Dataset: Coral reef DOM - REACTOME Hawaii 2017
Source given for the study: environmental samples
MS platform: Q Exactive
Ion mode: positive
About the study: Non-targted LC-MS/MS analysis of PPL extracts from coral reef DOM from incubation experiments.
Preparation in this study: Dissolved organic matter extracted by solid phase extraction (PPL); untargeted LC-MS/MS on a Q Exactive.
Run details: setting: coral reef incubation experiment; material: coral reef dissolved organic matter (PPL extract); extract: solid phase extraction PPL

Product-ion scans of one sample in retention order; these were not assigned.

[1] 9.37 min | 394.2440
m/z 129.0181 / 100%; 139.0025 / 6%; 157.0132 / 14%; 183.0652 / 5%; 185.0808 / 68%; 257.1381 / 4%; 259.1537 / 11%; 341.1960 / 8%; 359.2065 / 8%.

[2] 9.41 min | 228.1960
m/z 81.0701 / 40%; 83.0857 / 37%; 95.0856 / 100%; 97.1012 / 30%; 109.1013 / 68%; 111.0806 / 12%; 119.0856 / 19%; 133.1012 / 26%; 137.0963 / 11%; 147.1170 / 14%; 151.1483 / 13%; 175.1483 / 78%; 193.1589 / 33%; 228.1961 / 14%.

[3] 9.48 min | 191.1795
m/z 83.0857 / 14%; 91.0542 / 4%; 93.0699 / 8%; 95.0856 / 5%; 105.0699 / 3%; 107.0856 / 23%; 109.1013 / 6%; 119.0855 / 11%; 121.1013 / 26%; 133.1012 / 3%; 135.1169 / 100%; 149.1326 / 11%; 191.1795 / 34%.

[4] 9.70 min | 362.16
m/z 179.0704 / 100%.

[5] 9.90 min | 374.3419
m/z 83.0856 / 1%; 85.1013 / 12%; 114.1278 / 11%; 126.1277 / 2%; 127.1481 / 1%; 135.0804 / 3%; 166.1228 / 2%; 177.1276 / 1%; 248.2007 / 2%; 261.2211 / 2%; 292.2630 / 2%; 374.3418 / 100%.

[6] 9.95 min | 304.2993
m/z 91.0543 / 34%; 212.2374 / 21%; 304.2993 / 100%.

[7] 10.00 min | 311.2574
m/z 79.0544 / 8%; 81.0700 / 30%; 83.0856 / 28%; 93.0699 / 15%; 95.0855 / 25%; 97.1012 / 20%; 107.0855 / 11%; 109.1012 / 11%; 111.1168 / 6%; 121.1012 / 22%; 123.1168 / 7%; 135.1168 / 17%; 149.1326 / 8%; 311.2573 / 100%.

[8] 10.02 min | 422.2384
m/z 101.0598 / 100%; 129.0183 / 17%; 185.0809 / 12%.

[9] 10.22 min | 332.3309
m/z 91.0542 / 44%; 240.2686 / 27%; 332.3308 / 100%.

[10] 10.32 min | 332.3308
m/z 91.0542 / 26%; 240.2685 / 16%; 332.3307 / 100%.

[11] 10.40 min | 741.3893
m/z 169.0836 / 2%; 227.1256 / 11%; 285.1672 / 12%; 287.1462 / 2%; 331.1726 / 2%; 359.2052 / 2%; 389.2166 / 2%; 431.2596 / 4%; 447.2564 / 20%; 489.3049 / 4%; 505.2979 / 15%; 537.2686 / 4%; 570.2516 / 3%; 741.3892 / 100%.

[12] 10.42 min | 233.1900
m/z 95.0856 / 2%; 119.0855 / 2%; 135.0806 / 5%; 135.1168 / 1%; 137.0957 / 2%; 145.1012 / 2%; 147.0805 / 1%; 159.1167 / 1%; 162.1039 / 15%; 163.1118 / 15%; 173.0989 / 1%; 173.1328 / 2%; 177.1274 / 3%; 233.1900 / 100%.

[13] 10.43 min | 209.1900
m/z 83.0492 / 10%; 83.0856 / 5%; 95.0855 / 12%; 97.0648 / 5%; 107.0855 / 4%; 109.1011 / 7%; 111.0804 / 17%; 123.0804 / 4%; 125.0961 / 14%; 135.1167 / 9%; 139.1117 / 4%; 153.1274 / 22%; 167.1431 / 29%; 209.1900 / 100%.

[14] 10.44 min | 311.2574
m/z 81.0701 / 18%; 83.0492 / 8%; 83.0857 / 42%; 85.1014 / 7%; 93.0699 / 8%; 95.0855 / 17%; 97.1012 / 37%; 109.1012 / 10%; 111.1168 / 11%; 121.1012 / 12%; 135.1169 / 8%; 270.3154 / 7%; 279.2310 / 13%; 311.2571 / 100%.

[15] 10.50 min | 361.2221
m/z 111.0075 / 25%; 129.0179 / 100%; 139.0022 / 15%.

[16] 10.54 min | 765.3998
m/z 247.0550 / 4%; 257.0396 / 14%; 289.1018 / 100%; 303.1167 / 9%; 331.1125 / 15%; 383.2063 / 4%; 405.1862 / 19%.

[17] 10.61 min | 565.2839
m/z 97.0260 / 4%; 139.0729 / 1%; 155.0680 / 4%; 197.1134 / 1%; 213.1090 / 3%; 255.1566 / 7%; 271.1512 / 24%; 313.1962 / 3%; 329.1935 / 10%; 361.1631 / 2%; 394.1457 / 7%; 453.1557 / 3%; 460.9479 / 1%; 565.2787 / 100%.

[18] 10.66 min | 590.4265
m/z 85.1013 / 14%; 89.0597 / 79%; 121.0647 / 17%; 133.0860 / 53%; 135.0804 / 68%; 161.0962 / 11%; 165.0910 / 12%; 173.0964 / 19%; 177.1123 / 16%; 191.1068 / 12%; 209.1173 / 100%; 247.2055 / 20%; 291.2314 / 28%; 405.2634 / 15%.

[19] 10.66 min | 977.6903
m/z 77.0307 / 4%; 83.0494 / 17%; 104.9830 / 5%; 193.8723 / 5%; 322.0256 / 4%; 633.8585 / 5%; 647.7807 / 6%; 657.5453 / 7%; 691.1661 / 5%; 736.3386 / 5%; 787.8751 / 6%; 799.6011 / 9%; 817.6182 / 48%; 977.6915 / 100%.

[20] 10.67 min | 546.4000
m/z 85.1013 / 20%; 87.0443 / 10%; 89.0598 / 100%; 121.0649 / 36%; 133.0859 / 69%; 147.0806 / 13%; 165.0912 / 25%; 177.1123 / 21%; 209.1170 / 14%; 247.2056 / 22%; 291.2316 / 40%; 403.2323 / 20%; 447.3456 / 10%; 529.3734 / 21%.

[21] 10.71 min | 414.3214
m/z 85.1012 / 20%; 89.0597 / 47%; 93.0699 / 8%; 121.0648 / 64%; 133.0859 / 28%; 147.0803 / 7%; 165.0910 / 43%; 177.1122 / 7%; 183.1015 / 5%; 209.1171 / 11%; 247.2048 / 5%; 271.1537 / 100%; 291.2315 / 7%; 397.2954 / 9%.

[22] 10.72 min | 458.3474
m/z 85.1013 / 25%; 89.0597 / 94%; 93.0701 / 11%; 121.0648 / 92%; 133.0860 / 80%; 147.0801 / 14%; 149.0964 / 12%; 165.0911 / 57%; 177.1120 / 9%; 209.1175 / 28%; 247.2068 / 13%; 291.2317 / 27%; 315.1799 / 100%; 441.3223 / 31%.

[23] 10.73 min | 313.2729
m/z 81.0700 / 14%; 83.0856 / 12%; 85.1013 / 18%; 89.0598 / 3%; 95.0855 / 23%; 97.1012 / 7%; 100.0759 / 3%; 103.0754 / 3%; 109.1012 / 13%; 123.1170 / 6%; 137.1325 / 3%; 239.2371 / 3%; 257.2471 / 6%; 313.2725 / 100%.

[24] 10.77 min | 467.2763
m/z 155.0103 / 9%; 313.2729 / 20%; 365.1940 / 3%; 366.1969 / 15%; 425.2146 / 10%; 426.2182 / 100%.

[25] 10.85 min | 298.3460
m/z 91.0574 / 3%; 226.0436 / 2%; 266.0190 / 2%; 266.9979 / 1%; 267.9990 / 9%; 282.0511 / 8%; 283.0301 / 2%; 284.0305 / 29%; 298.3463 / 100%.

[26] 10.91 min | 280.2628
m/z 81.0700 / 90%; 83.0856 / 48%; 95.0855 / 99%; 97.1012 / 39%; 109.1012 / 66%; 121.1011 / 28%; 123.1167 / 36%; 133.1012 / 36%; 135.1167 / 27%; 147.1168 / 29%; 149.1325 / 27%; 245.2262 / 85%; 263.2366 / 100%; 280.2629 / 71%.

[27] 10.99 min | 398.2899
m/z 85.1013 / 14%; 117.0547 / 100%; 121.0648 / 6%; 133.0650 / 6%; 149.0962 / 11%; 165.0910 / 3%; 177.0911 / 12%; 255.1226 / 42%.

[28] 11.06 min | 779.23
m/z 91.0574 / 100%; 167.0555 / 35%; 285.0089 / 38%; 287.0067 / 27%; 299.0609 / 50%; 300.0621 / 41%; 301.0588 / 38%; 355.0699 / 50%; 356.0714 / 52%; 357.0688 / 51%; 358.0692 / 31%; 359.0297 / 28%; 360.0297 / 28%; 361.0276 / 35%.

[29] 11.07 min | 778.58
m/z 91.0574 / 100%; 167.0556 / 35%; 223.0637 / 28%; 225.0432 / 27%; 285.0091 / 57%; 287.0077 / 27%; 299.0605 / 76%; 300.0619 / 35%; 301.0592 / 46%; 355.0701 / 71%; 356.0712 / 37%; 357.0686 / 63%; 359.0288 / 47%; 361.0268 / 49%.

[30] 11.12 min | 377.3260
m/z 85.1014 / 16%; 89.0598 / 100%; 97.1010 / 5%; 107.0702 / 5%; 129.0182 / 15%; 133.0862 / 42%; 145.0720 / 5%; 151.0970 / 5%; 155.9301 / 4%; 156.1391 / 5%; 169.7917 / 4%; 185.0798 / 5%; 195.1230 / 21%; 200.8771 / 5%.

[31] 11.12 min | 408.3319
m/z 85.1013 / 28%; 89.0597 / 100%; 107.0703 / 4%; 117.0546 / 21%; 133.0859 / 53%; 151.0967 / 8%; 177.1126 / 10%; 195.1228 / 58%; 223.1173 / 4%; 257.2464 / 4%; 363.3107 / 51%.

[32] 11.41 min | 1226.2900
m/z 91.0574 / 100%; 167.0557 / 29%; 285.0089 / 48%; 287.0063 / 30%; 299.0606 / 51%; 300.0626 / 27%; 301.0599 / 39%; 355.0720 / 44%; 356.0716 / 27%; 357.0690 / 63%; 358.0679 / 27%; 359.0276 / 30%; 361.0262 / 43%; 1226.2966 / 32%.

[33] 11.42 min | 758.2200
m/z 91.0574 / 35%; 149.0450 / 14%; 167.0555 / 33%; 221.0844 / 7%; 225.0430 / 19%; 239.0951 / 24%; 281.0510 / 10%; 285.0094 / 9%; 299.0612 / 100%; 344.9769 / 16%; 355.0705 / 14%; 359.0288 / 38%; 415.0375 / 13%; 429.0891 / 11%.

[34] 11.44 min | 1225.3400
m/z 91.0574 / 100%; 167.0555 / 32%; 285.0089 / 45%; 286.0101 / 25%; 287.0065 / 30%; 299.0603 / 44%; 300.0617 / 26%; 301.0594 / 28%; 355.0696 / 41%; 356.0708 / 43%; 357.0683 / 61%; 359.0275 / 34%; 360.0282 / 32%; 361.0267 / 42%.

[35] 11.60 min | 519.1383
m/z 91.0574 / 19%; 149.0450 / 15%; 167.0555 / 39%; 223.0640 / 4%; 225.0434 / 6%; 239.0944 / 7%; 266.9969 / 3%; 281.0504 / 12%; 283.0301 / 12%; 299.0611 / 100%; 344.9767 / 23%; 359.0302 / 8%; 415.0361 / 9%; 447.3448 / 4%.

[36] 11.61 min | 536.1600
m/z 91.0573 / 11%; 149.0448 / 14%; 167.0555 / 29%; 223.0637 / 4%; 225.0429 / 5%; 239.0949 / 8%; 281.0504 / 11%; 283.0299 / 7%; 299.0611 / 100%; 344.9766 / 15%; 359.0286 / 8%; 415.0366 / 13%; 503.1073 / 4%.

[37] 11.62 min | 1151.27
m/z 91.0574 / 100%; 167.0552 / 32%; 285.0089 / 45%; 299.0610 / 47%; 300.0620 / 31%; 301.0595 / 33%; 355.0703 / 44%; 356.0703 / 35%; 357.0692 / 51%; 358.0690 / 30%; 359.0283 / 41%; 360.0290 / 33%; 361.0262 / 47%; 1151.2850 / 42%.

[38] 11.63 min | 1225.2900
m/z 91.0574 / 100%; 167.0556 / 25%; 285.0086 / 35%; 286.0098 / 23%; 287.0083 / 21%; 299.0598 / 46%; 300.0616 / 26%; 301.0602 / 21%; 355.0691 / 33%; 356.0706 / 32%; 357.0692 / 45%; 359.0291 / 26%; 360.0302 / 22%; 361.0273 / 31%.

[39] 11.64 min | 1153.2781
m/z 91.0575 / 26%; 156.1726 / 5%; 204.1369 / 5%; 285.0104 / 10%; 295.2085 / 5%; 301.0598 / 10%; 356.0719 / 7%; 357.0689 / 9%; 358.0708 / 7%; 361.0304 / 7%; 899.0022 / 7%; 908.8705 / 6%; 1046.4948 / 6%; 1153.2797 / 100%.

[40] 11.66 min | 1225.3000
m/z 91.0574 / 100%; 167.0552 / 30%; 285.0086 / 32%; 287.0066 / 31%; 299.0605 / 44%; 300.0611 / 30%; 301.0587 / 36%; 355.0695 / 74%; 356.0713 / 45%; 357.0694 / 61%; 358.0679 / 38%; 359.0280 / 41%; 360.0291 / 35%; 361.0261 / 43%.

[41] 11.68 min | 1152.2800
m/z 91.0575 / 100%; 167.0555 / 22%; 285.0086 / 25%; 287.0058 / 27%; 299.0612 / 33%; 301.0596 / 36%; 355.0708 / 40%; 356.0715 / 31%; 357.0703 / 56%; 358.0694 / 27%; 359.0283 / 23%; 360.0296 / 23%; 361.0281 / 37%; 1152.2908 / 76%.

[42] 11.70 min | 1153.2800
m/z 91.0574 / 25%; 225.0420 / 6%; 286.0099 / 8%; 287.0068 / 7%; 299.0600 / 8%; 301.0585 / 7%; 356.0689 / 6%; 357.0664 / 22%; 358.0680 / 6%; 361.0257 / 7%; 665.3552 / 6%; 821.5675 / 6%; 1153.2811 / 100%.

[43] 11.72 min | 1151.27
m/z 91.0574 / 100%; 167.0555 / 24%; 285.0082 / 38%; 287.0075 / 33%; 299.0608 / 35%; 300.0619 / 27%; 301.0582 / 33%; 355.0703 / 35%; 356.0699 / 37%; 357.0680 / 47%; 358.0679 / 25%; 359.0281 / 30%; 361.0267 / 41%; 1151.2817 / 52%.

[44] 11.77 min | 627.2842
m/z 91.0574 / 13%; 181.0717 / 4%; 237.0793 / 12%; 238.0800 / 8%; 239.0944 / 7%; 240.0964 / 2%; 285.0087 / 11%; 286.0105 / 8%; 299.0612 / 8%; 300.0626 / 7%; 355.0703 / 21%; 356.0710 / 34%; 374.0816 / 3%; 627.2853 / 100%.

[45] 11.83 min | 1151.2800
m/z 91.0574 / 100%; 167.0556 / 24%; 285.0090 / 39%; 287.0065 / 26%; 299.0617 / 46%; 300.0610 / 27%; 301.0585 / 36%; 355.0702 / 51%; 356.0717 / 42%; 357.0677 / 52%; 359.0285 / 31%; 360.0290 / 32%; 361.0257 / 46%; 1151.2776 / 49%.

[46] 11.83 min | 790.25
m/z 91.0574 / 74%; 149.0452 / 11%; 167.0555 / 29%; 223.0639 / 14%; 225.0434 / 22%; 237.0794 / 95%; 268.9786 / 11%; 281.0509 / 12%; 285.0091 / 63%; 299.0614 / 100%; 355.0703 / 94%; 359.0288 / 70%; 371.1019 / 23%; 429.0896 / 29%.

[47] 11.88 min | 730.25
m/z 91.0573 / 12%; 137.0005 / 13%; 167.0560 / 6%; 211.0191 / 18%; 223.0644 / 4%; 237.0785 / 4%; 285.0375 / 47%; 286.0379 / 22%; 355.0706 / 6%; 359.0277 / 11%; 467.1022 / 40%; 468.1025 / 100%; 541.1216 / 28%; 542.1213 / 89%.

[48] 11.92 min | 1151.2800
m/z 91.0574 / 100%; 167.0556 / 26%; 285.0089 / 46%; 287.0071 / 19%; 299.0602 / 45%; 300.0620 / 22%; 301.0580 / 21%; 355.0704 / 39%; 356.0718 / 40%; 357.0681 / 36%; 359.0289 / 21%; 360.0279 / 23%; 361.0266 / 41%; 1151.2856 / 54%.

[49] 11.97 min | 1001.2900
m/z 91.0574 / 100%; 167.0554 / 33%; 285.0089 / 59%; 286.0099 / 23%; 287.0067 / 27%; 299.0601 / 56%; 300.0623 / 34%; 301.0594 / 24%; 355.0703 / 67%; 356.0710 / 49%; 357.0699 / 37%; 359.0289 / 52%; 360.0292 / 33%; 361.0279 / 29%.

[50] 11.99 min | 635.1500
m/z 86.0972 / 3%; 90.9766 / 27%; 91.0578 / 6%; 93.0444 / 4%; 158.9643 / 32%; 206.7881 / 4%; 226.9524 / 36%; 248.8485 / 4%; 336.2498 / 4%; 357.1751 / 4%; 567.5545 / 4%; 635.1461 / 100%.

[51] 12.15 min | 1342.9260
m/z 327.0779 / 6%; 383.1404 / 27%; 439.2036 / 57%; 495.2657 / 100%; 551.3287 / 46%; 607.3917 / 61%; 663.4540 / 82%.

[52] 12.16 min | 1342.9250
m/z 327.0767 / 5%; 383.1424 / 21%; 439.2034 / 44%; 495.1949 / 5%; 495.2658 / 100%; 551.3284 / 52%; 607.3922 / 54%; 663.4540 / 88%.

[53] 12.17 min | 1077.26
m/z 91.0573 / 100%; 167.0555 / 26%; 285.0095 / 45%; 286.0111 / 25%; 287.0075 / 26%; 299.0624 / 39%; 301.0584 / 34%; 355.0714 / 30%; 356.0715 / 31%; 357.0684 / 36%; 359.0284 / 32%; 360.0289 / 23%; 361.0273 / 34%; 1077.2666 / 95%.

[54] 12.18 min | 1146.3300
m/z 91.0574 / 69%; 167.0556 / 25%; 223.0641 / 10%; 225.0432 / 19%; 239.0966 / 5%; 268.9792 / 11%; 281.0510 / 10%; 285.0092 / 54%; 299.0611 / 55%; 303.0201 / 4%; 355.0703 / 100%; 359.0286 / 62%; 371.1023 / 14%; 429.0876 / 24%.

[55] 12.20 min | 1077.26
m/z 91.0575 / 68%; 167.0555 / 20%; 285.0092 / 19%; 286.0098 / 23%; 287.0076 / 18%; 299.0610 / 28%; 300.0622 / 23%; 301.0592 / 23%; 355.0703 / 31%; 356.0717 / 43%; 357.0690 / 43%; 360.0292 / 24%; 361.0271 / 26%; 1077.2633 / 100%.

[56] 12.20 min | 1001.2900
m/z 91.0574 / 100%; 167.0559 / 31%; 285.0087 / 53%; 286.0081 / 23%; 287.0068 / 22%; 299.0611 / 62%; 300.0612 / 27%; 301.0584 / 28%; 355.0708 / 56%; 356.0708 / 47%; 357.0685 / 48%; 359.0291 / 37%; 360.0289 / 31%; 361.0272 / 31%.

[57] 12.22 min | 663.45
m/z 327.0789 / 31%; 339.6677 / 3%; 368.4428 / 3%; 383.1396 / 42%; 439.2039 / 60%; 495.2657 / 100%; 551.3279 / 58%; 607.3921 / 37%; 663.4542 / 6%.

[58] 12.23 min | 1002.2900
m/z 91.0574 / 100%; 167.0553 / 23%; 285.0083 / 45%; 286.0099 / 29%; 287.0075 / 25%; 299.0610 / 42%; 300.0630 / 25%; 301.0581 / 35%; 355.0703 / 38%; 356.0699 / 29%; 357.0682 / 55%; 359.0276 / 37%; 360.0280 / 26%; 361.0267 / 39%.

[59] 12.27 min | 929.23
m/z 91.0575 / 29%; 138.1517 / 4%; 163.8155 / 4%; 225.0417 / 6%; 271.9281 / 6%; 286.0073 / 6%; 287.0063 / 7%; 301.0568 / 6%; 357.0682 / 11%; 361.0271 / 7%; 375.7122 / 5%; 406.7206 / 6%; 845.2240 / 6%; 929.2249 / 100%.

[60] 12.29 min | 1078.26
m/z 91.0573 / 33%; 167.0562 / 10%; 285.0096 / 11%; 286.0107 / 10%; 287.0068 / 12%; 299.0607 / 12%; 300.0608 / 6%; 301.0581 / 14%; 355.0708 / 11%; 356.0695 / 10%; 357.0677 / 14%; 361.0256 / 6%; 362.0271 / 6%; 1078.2632 / 100%.

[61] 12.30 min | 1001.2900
m/z 91.0574 / 100%; 167.0557 / 29%; 285.0087 / 46%; 286.0085 / 25%; 287.0078 / 24%; 299.0605 / 46%; 300.0621 / 34%; 301.0594 / 30%; 355.0701 / 59%; 356.0709 / 50%; 357.0674 / 39%; 359.0293 / 40%; 360.0292 / 32%; 361.0268 / 30%.

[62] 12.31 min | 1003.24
m/z 91.0573 / 50%; 92.0568 / 8%; 167.0558 / 13%; 225.0428 / 8%; 285.0094 / 9%; 287.0077 / 24%; 299.0610 / 9%; 300.0611 / 8%; 301.0602 / 10%; 355.0699 / 13%; 356.0729 / 9%; 357.0698 / 10%; 362.0288 / 8%; 1003.2454 / 100%.

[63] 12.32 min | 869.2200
m/z 91.0574 / 20%; 237.0793 / 14%; 238.0799 / 10%; 239.0755 / 11%; 285.0074 / 6%; 287.0064 / 8%; 299.0602 / 7%; 300.0611 / 8%; 301.0587 / 11%; 356.0704 / 10%; 357.0689 / 17%; 358.0687 / 13%; 361.0269 / 9%; 869.2225 / 100%.

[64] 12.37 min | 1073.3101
m/z 91.0574 / 100%; 167.0556 / 33%; 225.0432 / 20%; 285.0094 / 68%; 286.0095 / 23%; 299.0615 / 77%; 300.0620 / 28%; 355.0701 / 86%; 356.0708 / 54%; 359.0286 / 66%; 360.0294 / 28%; 371.1025 / 17%; 429.0885 / 23%; 430.0890 / 20%.

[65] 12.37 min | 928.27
m/z 91.0574 / 100%; 167.0556 / 27%; 285.0089 / 43%; 286.0093 / 26%; 287.0066 / 38%; 299.0609 / 43%; 300.0613 / 23%; 301.0592 / 39%; 355.0706 / 46%; 356.0714 / 30%; 357.0690 / 61%; 359.0282 / 28%; 360.0291 / 24%; 361.0262 / 43%.

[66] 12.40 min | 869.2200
m/z 91.0574 / 28%; 167.0561 / 6%; 237.0790 / 14%; 238.0820 / 11%; 239.0772 / 7%; 287.0063 / 7%; 299.0612 / 5%; 300.0619 / 5%; 301.0602 / 8%; 356.0695 / 7%; 357.0678 / 16%; 358.0684 / 14%; 361.0301 / 7%; 869.2231 / 100%.

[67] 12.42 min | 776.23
m/z 91.0574 / 87%; 149.0449 / 15%; 167.0555 / 34%; 223.0638 / 33%; 225.0430 / 32%; 268.9780 / 16%; 281.0504 / 11%; 285.0092 / 78%; 299.0611 / 100%; 355.0701 / 98%; 359.0286 / 66%; 371.1013 / 23%; 373.0807 / 9%; 429.0887 / 21%.

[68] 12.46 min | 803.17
m/z 137.0007 / 16%; 211.0196 / 7%; 285.0377 / 13%; 299.0615 / 3%; 359.0576 / 47%; 467.1022 / 60%; 541.1211 / 100%; 615.1412 / 5%.

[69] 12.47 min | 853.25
m/z 91.0574 / 100%; 167.0553 / 32%; 285.0100 / 39%; 286.0094 / 35%; 287.0059 / 28%; 299.0601 / 44%; 300.0604 / 39%; 301.0596 / 31%; 355.0705 / 48%; 356.0710 / 60%; 357.0677 / 56%; 359.0287 / 36%; 360.0280 / 38%; 361.0259 / 45%.

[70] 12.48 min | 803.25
m/z 137.0009 / 20%; 211.0180 / 7%; 226.9525 / 3%; 285.0378 / 9%; 359.0580 / 44%; 467.1023 / 71%; 541.1209 / 100%; 615.1425 / 4%.

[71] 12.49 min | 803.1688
m/z 137.0005 / 17%; 199.8306 / 3%; 211.0185 / 4%; 226.9517 / 6%; 285.0392 / 13%; 359.0583 / 49%; 467.1023 / 66%; 467.1636 / 4%; 470.4578 / 3%; 541.0388 / 5%; 541.1210 / 100%; 608.0135 / 4%; 615.1385 / 4%; 649.0519 / 3%.

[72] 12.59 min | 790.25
m/z 91.0574 / 89%; 149.0451 / 13%; 167.0556 / 36%; 223.0644 / 17%; 225.0432 / 23%; 237.0795 / 100%; 239.0956 / 13%; 268.9773 / 12%; 285.0094 / 69%; 299.0614 / 100%; 355.0703 / 100%; 359.0290 / 72%; 371.1017 / 18%; 429.0895 / 27%.

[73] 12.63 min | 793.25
m/z 91.0574 / 100%; 167.0555 / 30%; 237.0795 / 75%; 238.0803 / 47%; 285.0088 / 37%; 299.0611 / 51%; 300.0620 / 42%; 301.0587 / 45%; 355.0701 / 34%; 356.0702 / 46%; 357.0681 / 41%; 359.0287 / 32%; 360.0291 / 36%; 361.0268 / 39%.

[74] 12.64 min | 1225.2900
m/z 91.0574 / 100%; 285.0081 / 42%; 286.0090 / 25%; 287.0059 / 32%; 299.0608 / 49%; 300.0630 / 34%; 301.0589 / 32%; 355.0704 / 48%; 356.0723 / 33%; 357.0689 / 51%; 359.0274 / 35%; 360.0270 / 31%; 361.0259 / 36%; 1225.2842 / 24%.

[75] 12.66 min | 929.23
m/z 91.0575 / 24%; 167.0553 / 6%; 285.0082 / 7%; 286.0109 / 6%; 287.0059 / 7%; 299.0622 / 5%; 300.0641 / 5%; 301.0590 / 7%; 355.0709 / 7%; 356.0724 / 8%; 357.0685 / 11%; 358.0690 / 10%; 361.0275 / 6%; 929.2260 / 100%.

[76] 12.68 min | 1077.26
m/z 91.0574 / 89%; 285.0092 / 37%; 286.0107 / 14%; 287.0080 / 13%; 299.0621 / 29%; 301.0586 / 29%; 355.0702 / 39%; 356.0694 / 42%; 357.0676 / 47%; 359.0283 / 14%; 360.0296 / 32%; 361.0283 / 41%; 362.0284 / 13%; 1077.2678 / 100%.

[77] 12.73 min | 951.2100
m/z 91.0574 / 9%; 137.0008 / 6%; 167.0555 / 5%; 211.0202 / 9%; 299.0607 / 6%; 355.0719 / 10%; 356.0708 / 8%; 359.0259 / 6%; 360.0297 / 6%; 433.0765 / 25%; 467.1024 / 23%; 507.0947 / 8%; 541.1212 / 100%; 615.1378 / 19%.

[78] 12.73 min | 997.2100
m/z 137.0005 / 3%; 211.0197 / 8%; 285.0381 / 5%; 433.0767 / 29%; 467.1024 / 24%; 507.0938 / 8%; 541.1213 / 100%; 615.1395 / 18%; 929.2239 / 17%.

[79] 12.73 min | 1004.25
m/z 91.0575 / 25%; 167.0553 / 10%; 286.0061 / 7%; 287.0085 / 8%; 299.0598 / 9%; 301.0572 / 9%; 305.8765 / 6%; 314.8314 / 7%; 357.0725 / 8%; 358.0688 / 7%; 522.1343 / 7%; 1004.2479 / 100%.

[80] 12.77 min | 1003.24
m/z 91.0576 / 58%; 167.0555 / 20%; 285.0096 / 24%; 287.0082 / 25%; 299.0616 / 28%; 300.0615 / 19%; 355.0719 / 21%; 356.0714 / 35%; 357.0670 / 33%; 358.0692 / 18%; 359.0278 / 18%; 360.0307 / 18%; 361.0268 / 20%; 1003.2487 / 100%.

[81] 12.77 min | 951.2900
m/z 91.0572 / 5%; 91.9292 / 6%; 113.0898 / 3%; 285.0096 / 4%; 300.0597 / 3%; 355.0724 / 7%; 433.0757 / 30%; 467.1028 / 27%; 507.0935 / 5%; 534.4703 / 3%; 541.1202 / 100%; 615.1411 / 18%; 750.9059 / 3%.

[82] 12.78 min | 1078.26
m/z 91.0572 / 37%; 286.0113 / 7%; 299.0595 / 9%; 300.0607 / 8%; 301.0594 / 6%; 356.0702 / 8%; 357.0677 / 10%; 358.0689 / 7%; 359.0276 / 5%; 361.0273 / 20%; 372.1033 / 6%; 405.6522 / 6%; 620.4355 / 5%; 1078.2626 / 100%.

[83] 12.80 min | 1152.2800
m/z 91.0574 / 50%; 167.0557 / 13%; 285.0086 / 16%; 287.0063 / 12%; 299.0612 / 8%; 300.0611 / 14%; 355.0712 / 9%; 356.0674 / 13%; 357.0676 / 13%; 358.0701 / 11%; 361.0256 / 28%; 507.6861 / 9%; 714.1638 / 8%; 1152.2841 / 100%.

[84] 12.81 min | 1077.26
m/z 91.0572 / 70%; 167.0553 / 33%; 285.0086 / 31%; 287.0065 / 24%; 299.0613 / 28%; 300.0621 / 25%; 301.0583 / 13%; 355.0705 / 42%; 356.0755 / 19%; 357.0698 / 42%; 358.0688 / 12%; 361.0258 / 26%; 362.0260 / 12%; 1077.2646 / 100%.

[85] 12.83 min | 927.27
m/z 91.0574 / 100%; 167.0556 / 39%; 285.0086 / 57%; 286.0095 / 40%; 287.0067 / 33%; 299.0604 / 52%; 300.0631 / 39%; 301.0596 / 33%; 355.0701 / 91%; 356.0704 / 54%; 357.0679 / 44%; 359.0284 / 35%; 360.0275 / 39%; 361.0277 / 42%.

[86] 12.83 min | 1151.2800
m/z 91.0574 / 100%; 167.0553 / 26%; 285.0089 / 38%; 286.0089 / 23%; 287.0062 / 23%; 299.0606 / 42%; 300.0624 / 31%; 301.0591 / 32%; 355.0697 / 39%; 356.0698 / 31%; 357.0699 / 45%; 360.0282 / 26%; 361.0274 / 35%; 1151.2831 / 72%.

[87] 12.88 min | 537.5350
m/z 281.2948 / 28%; 282.2787 / 100%; 299.3052 / 21%; 537.5328 / 7%.

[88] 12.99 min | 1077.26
m/z 91.0574 / 68%; 167.0554 / 20%; 285.0083 / 24%; 287.0070 / 19%; 299.0609 / 27%; 300.0616 / 20%; 301.0587 / 23%; 355.0699 / 29%; 356.0715 / 32%; 357.0688 / 41%; 358.0678 / 19%; 359.0305 / 18%; 361.0258 / 29%; 1077.2629 / 100%.

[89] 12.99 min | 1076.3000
m/z 91.0574 / 100%; 167.0555 / 30%; 285.0087 / 40%; 286.0095 / 22%; 287.0073 / 27%; 299.0609 / 46%; 300.0615 / 21%; 301.0590 / 31%; 355.0701 / 43%; 356.0711 / 39%; 357.0679 / 43%; 359.0284 / 34%; 360.0294 / 21%; 361.0266 / 34%.

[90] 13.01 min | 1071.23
m/z 433.0751 / 9%; 467.1030 / 26%; 507.0943 / 13%; 541.1212 / 100%; 581.1142 / 3%; 615.1406 / 22%; 1003.2386 / 12%.

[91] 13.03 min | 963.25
m/z 91.0574 / 63%; 149.0449 / 17%; 167.0555 / 44%; 221.0847 / 11%; 225.0431 / 30%; 239.0948 / 43%; 281.0511 / 10%; 283.0309 / 12%; 285.0091 / 23%; 299.0612 / 100%; 344.9780 / 15%; 355.0699 / 25%; 359.0288 / 53%; 429.0884 / 13%.
